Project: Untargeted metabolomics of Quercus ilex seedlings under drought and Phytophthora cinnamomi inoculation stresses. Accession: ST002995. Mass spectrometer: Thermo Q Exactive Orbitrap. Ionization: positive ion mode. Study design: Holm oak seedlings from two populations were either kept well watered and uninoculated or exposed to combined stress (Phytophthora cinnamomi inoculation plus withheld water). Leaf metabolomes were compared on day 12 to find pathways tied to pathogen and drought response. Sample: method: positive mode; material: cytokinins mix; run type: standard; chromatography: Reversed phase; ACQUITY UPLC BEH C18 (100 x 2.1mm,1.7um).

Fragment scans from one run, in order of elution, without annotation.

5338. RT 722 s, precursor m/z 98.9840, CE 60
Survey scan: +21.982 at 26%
m/e = 62.9630,80.9734,98.9841
RelativeIntensity = 7,19,1000

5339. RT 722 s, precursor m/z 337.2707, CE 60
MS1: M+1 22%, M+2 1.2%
m/e = 51.9401,60.0808,333.9074,337.2712
RelativeIntensity = 51,1000,66,351

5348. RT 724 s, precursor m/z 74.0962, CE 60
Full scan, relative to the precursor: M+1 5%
m/e = 74.0599,74.0680,74.0963
RelativeIntensity = 17,13,1000

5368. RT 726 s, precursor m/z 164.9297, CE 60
m/e = 56.9422,68.9820,86.9926,91.0238,101.0082,104.9632,105.0031,119.0188,133.0343,137.0293
RelativeIntensity = 92,617,1000,53,188,65,556,886,65,175

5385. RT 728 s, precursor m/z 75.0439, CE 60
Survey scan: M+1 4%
m/e = 74.9878,75.0440,75.0996
RelativeIntensity = 6,1000,326

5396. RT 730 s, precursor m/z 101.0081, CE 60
m/e = 59.0492,69.0698
RelativeIntensity = 1000,214

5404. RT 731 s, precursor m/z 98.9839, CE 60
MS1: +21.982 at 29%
m/e = 62.9629,80.9734,98.9841
RelativeIntensity = 6,18,1000

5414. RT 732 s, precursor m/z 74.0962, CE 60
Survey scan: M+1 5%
m/e = 74.0599,74.0680,74.0963
RelativeIntensity = 16,12,1000

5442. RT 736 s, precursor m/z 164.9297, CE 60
m/e = 56.9422,68.9820,86.9926,101.0082,104.9632,105.0031,119.0188,133.0343,137.0293,164.9297
RelativeIntensity = 75,616,1000,190,64,555,812,55,164,51

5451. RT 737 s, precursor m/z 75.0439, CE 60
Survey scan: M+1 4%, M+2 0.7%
m/e = 74.9878,75.0440,75.0997
RelativeIntensity = 8,1000,370

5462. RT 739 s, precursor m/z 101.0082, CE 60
m/e = 59.0492,69.0698
RelativeIntensity = 1000,225

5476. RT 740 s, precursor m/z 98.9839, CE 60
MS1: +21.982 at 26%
m/e = 62.9630,80.9734,98.9841
RelativeIntensity = 7,18,1000

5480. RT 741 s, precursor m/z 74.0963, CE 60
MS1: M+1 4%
m/e = 74.0599,74.0680,74.0963
RelativeIntensity = 13,12,1000

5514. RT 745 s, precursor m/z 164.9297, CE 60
m/e = 56.9422,68.9820,86.9926,101.0082,104.9632,105.0031,119.0188,133.0343,137.0293,164.9298
RelativeIntensity = 81,647,1000,206,60,536,906,61,173,55

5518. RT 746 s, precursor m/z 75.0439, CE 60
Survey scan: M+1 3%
m/e = 74.9878,75.0440,75.0688,75.0996
RelativeIntensity = 8,1000,6,387

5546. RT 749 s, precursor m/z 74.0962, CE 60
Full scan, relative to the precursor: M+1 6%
m/e = 74.0600,74.0679,74.0963
RelativeIntensity = 15,10,1000

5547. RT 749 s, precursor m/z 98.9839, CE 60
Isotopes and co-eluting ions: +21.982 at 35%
m/e = 62.9630,80.9734,98.9841
RelativeIntensity = 7,20,1000

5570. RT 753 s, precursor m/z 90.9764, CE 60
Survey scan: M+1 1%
m/e = 52.7245,62.9818,65.0385
RelativeIntensity = 477,1000,501

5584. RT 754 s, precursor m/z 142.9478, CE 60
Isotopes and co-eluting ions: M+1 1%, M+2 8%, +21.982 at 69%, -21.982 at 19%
m/e = 69.9827,83.0146,86.9928,87.9934,98.9595,101.0248,106.0040,124.9375,129.0202,142.9481
RelativeIntensity = 323,180,181,537,136,331,359,1000,281,510

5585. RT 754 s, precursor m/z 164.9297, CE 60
m/e = 56.9423,68.9820,86.9926,101.0082,104.9632,105.0031,119.0188,133.0344,137.0293,164.9299
RelativeIntensity = 79,662,1000,198,54,519,821,52,147,51

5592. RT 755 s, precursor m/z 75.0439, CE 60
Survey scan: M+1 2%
m/e = 74.9878,75.0440,75.0688,75.0996
RelativeIntensity = 6,1000,6,407

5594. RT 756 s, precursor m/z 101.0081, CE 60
m/e = 59.0492,69.0698
RelativeIntensity = 1000,218

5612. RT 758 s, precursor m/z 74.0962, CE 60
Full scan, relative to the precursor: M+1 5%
m/e = 74.0599,74.0679,74.0963
RelativeIntensity = 13,9,1000

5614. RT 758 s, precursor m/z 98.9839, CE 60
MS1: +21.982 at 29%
m/e = 62.9630,80.9734,98.9841
RelativeIntensity = 7,23,1000

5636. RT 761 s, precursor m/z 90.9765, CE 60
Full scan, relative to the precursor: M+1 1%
m/e = 50.8779,55.8575,61.8981,62.9817,84.1437,86.1742
RelativeIntensity = 341,352,417,1000,373,403

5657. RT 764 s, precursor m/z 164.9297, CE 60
m/e = 56.9422,68.9820,86.9926,91.0238,101.0082,104.9631,105.0031,119.0188,133.0343,137.0293
RelativeIntensity = 74,659,1000,53,193,54,500,829,57,163

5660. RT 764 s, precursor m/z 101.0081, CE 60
m/e = 59.0492,69.0698
RelativeIntensity = 1000,211

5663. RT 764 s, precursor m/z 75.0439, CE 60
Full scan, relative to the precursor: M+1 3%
m/e = 74.9881,75.0440,75.0688,75.0996
RelativeIntensity = 6,1000,5,422

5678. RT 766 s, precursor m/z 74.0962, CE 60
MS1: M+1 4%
m/e = 74.0600,74.0680,74.0963
RelativeIntensity = 15,9,1000

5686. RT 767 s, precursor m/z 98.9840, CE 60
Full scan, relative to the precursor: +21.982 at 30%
m/e = 62.9629,80.9735,98.9841
RelativeIntensity = 7,26,1000

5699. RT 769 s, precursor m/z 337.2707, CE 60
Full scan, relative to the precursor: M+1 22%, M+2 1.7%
m/e = 55.0477,60.0808,84.9600,201.1103,337.2709
RelativeIntensity = 39,1000,79,71,494

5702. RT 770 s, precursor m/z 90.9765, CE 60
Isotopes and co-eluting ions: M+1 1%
m/e = 53.9916,54.6410,57.1149,60.3331,62.9817,76.3489,78.6706
RelativeIntensity = 827,659,644,678,1000,698,766

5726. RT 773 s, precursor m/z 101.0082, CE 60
m/e = 59.0492,69.0697
RelativeIntensity = 1000,219

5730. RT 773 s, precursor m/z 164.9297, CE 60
m/e = 56.9423,68.9820,86.9926,101.0082,104.9632,105.0031,119.0188,133.0344,137.0293,164.9297
RelativeIntensity = 77,661,1000,214,58,496,874,61,166,54

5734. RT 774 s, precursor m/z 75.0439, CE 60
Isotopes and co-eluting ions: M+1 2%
m/e = 74.9879,75.0440,75.0996
RelativeIntensity = 7,1000,356

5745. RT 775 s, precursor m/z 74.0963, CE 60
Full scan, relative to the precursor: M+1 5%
m/e = 74.0599,74.0680,74.0963
RelativeIntensity = 14,9,1000

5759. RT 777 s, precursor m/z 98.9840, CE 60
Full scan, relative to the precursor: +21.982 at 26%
m/e = 62.9629,80.9734,98.9841
RelativeIntensity = 7,20,1000

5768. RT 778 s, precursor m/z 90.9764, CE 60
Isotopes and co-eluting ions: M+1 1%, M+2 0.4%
m/e = 62.9817,90.9770
RelativeIntensity = 1000,481

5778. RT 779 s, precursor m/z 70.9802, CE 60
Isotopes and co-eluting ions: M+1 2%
m/e = 56.0370,56.9648,64.9989,70.9802
RelativeIntensity = 89,1000,60,652

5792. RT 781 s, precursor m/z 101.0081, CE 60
m/e = 59.0492,69.0698,86.9926
RelativeIntensity = 1000,229,31

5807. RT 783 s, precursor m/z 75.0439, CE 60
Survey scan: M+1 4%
m/e = 74.9878,75.0440,75.0690,75.0997
RelativeIntensity = 7,1000,6,257

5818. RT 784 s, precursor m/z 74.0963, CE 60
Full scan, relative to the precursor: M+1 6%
m/e = 74.0599,74.0680,74.0963
RelativeIntensity = 25,18,1000

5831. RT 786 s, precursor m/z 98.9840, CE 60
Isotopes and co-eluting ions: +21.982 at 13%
m/e = 62.9630,80.9734,98.9841
RelativeIntensity = 9,27,1000

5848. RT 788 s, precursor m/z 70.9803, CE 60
m/e = 52.7817,55.0292,56.9648,57.5568,70.9804
RelativeIntensity = 52,50,1000,49,950

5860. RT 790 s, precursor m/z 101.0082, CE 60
m/e = 59.0492,69.0698
RelativeIntensity = 1000,212

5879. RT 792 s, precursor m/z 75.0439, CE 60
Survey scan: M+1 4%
m/e = 75.0440,75.0996
RelativeIntensity = 1000,47

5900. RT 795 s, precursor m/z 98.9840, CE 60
m/e = 62.9630,80.9735,98.9841
RelativeIntensity = 8,38,1000

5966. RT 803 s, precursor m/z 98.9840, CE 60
m/e = 62.9629,80.9734,98.9841
RelativeIntensity = 9,40,1000

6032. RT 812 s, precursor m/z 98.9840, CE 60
m/e = 62.9629,80.9734,98.9841
RelativeIntensity = 9,39,1000

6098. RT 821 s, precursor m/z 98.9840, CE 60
m/e = 62.9629,80.9735,98.9841
RelativeIntensity = 10,42,1000

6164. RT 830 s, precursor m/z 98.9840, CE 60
m/e = 62.9629,80.9734,98.9841
RelativeIntensity = 9,40,1000

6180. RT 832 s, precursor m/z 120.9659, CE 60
m/e = 56.9648,70.9418,78.9969,84.9596,88.9525,97.0076,102.9701,111.0231
RelativeIntensity = 271,42,93,1000,63,162,124,106

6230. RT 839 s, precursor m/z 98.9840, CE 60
m/e = 62.9630,80.9735,98.9841
RelativeIntensity = 9,39,1000

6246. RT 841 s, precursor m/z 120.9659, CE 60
m/e = 56.9648,65.0386,70.9419,78.9970,84.9596,88.9522,91.0542,97.0076,102.9702,111.0232
RelativeIntensity = 239,36,37,74,1000,52,33,148,127,97

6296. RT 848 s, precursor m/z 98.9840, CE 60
m/e = 62.9630,80.9734,98.9840
RelativeIntensity = 8,37,1000

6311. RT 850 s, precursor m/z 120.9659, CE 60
m/e = 56.9648,70.9418,78.9969,84.9596,88.9524,91.0543,97.0074,102.9702,111.0231
RelativeIntensity = 256,34,59,1000,34,33,144,114,108

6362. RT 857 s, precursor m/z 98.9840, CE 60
m/e = 62.9629,80.9734,98.9840
RelativeIntensity = 9,36,1000

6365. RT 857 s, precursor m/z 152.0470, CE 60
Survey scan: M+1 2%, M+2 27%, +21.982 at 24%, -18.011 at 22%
m/e = 53.9392,55.9345,58.0652,59.0730,78.9970,84.9595,88.9524,97.0078,111.0231,152.0471
RelativeIntensity = 72,86,1000,753,113,320,62,137,124,961

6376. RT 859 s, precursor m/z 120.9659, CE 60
m/e = 56.9648,78.9969,84.9596,97.0075,102.9702,111.0231
RelativeIntensity = 225,64,1000,110,139,77

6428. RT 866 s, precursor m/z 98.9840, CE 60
m/e = 62.9629,80.9734,98.9840
RelativeIntensity = 9,35,1000

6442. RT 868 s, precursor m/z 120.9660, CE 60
m/e = 56.9648,78.9969,84.9596,97.0075,102.9702,111.0231
RelativeIntensity = 259,65,1000,107,114,83

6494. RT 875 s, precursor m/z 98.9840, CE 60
m/e = 62.9629,80.9734,98.9840
RelativeIntensity = 9,38,1000

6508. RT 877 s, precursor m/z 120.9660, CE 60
m/e = 56.9649,78.9968,84.9596,88.9526,97.0074,102.9702,103.0545,111.0232
RelativeIntensity = 249,59,1000,39,108,125,31,78

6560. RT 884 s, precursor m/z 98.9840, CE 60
m/e = 62.9629,80.9734,98.9840
RelativeIntensity = 8,36,1000

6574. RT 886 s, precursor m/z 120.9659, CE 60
m/e = 56.9649,70.9419,78.9969,84.9596,97.0074,102.9700,111.0232
RelativeIntensity = 244,30,63,1000,114,116,103

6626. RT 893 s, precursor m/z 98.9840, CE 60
m/e = 62.9629,80.9734,98.9840
RelativeIntensity = 7,35,1000

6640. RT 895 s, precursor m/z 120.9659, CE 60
m/e = 56.9648,78.9970,84.9596,97.0074,102.9701,103.0541,111.0231
RelativeIntensity = 278,69,1000,143,132,36,98
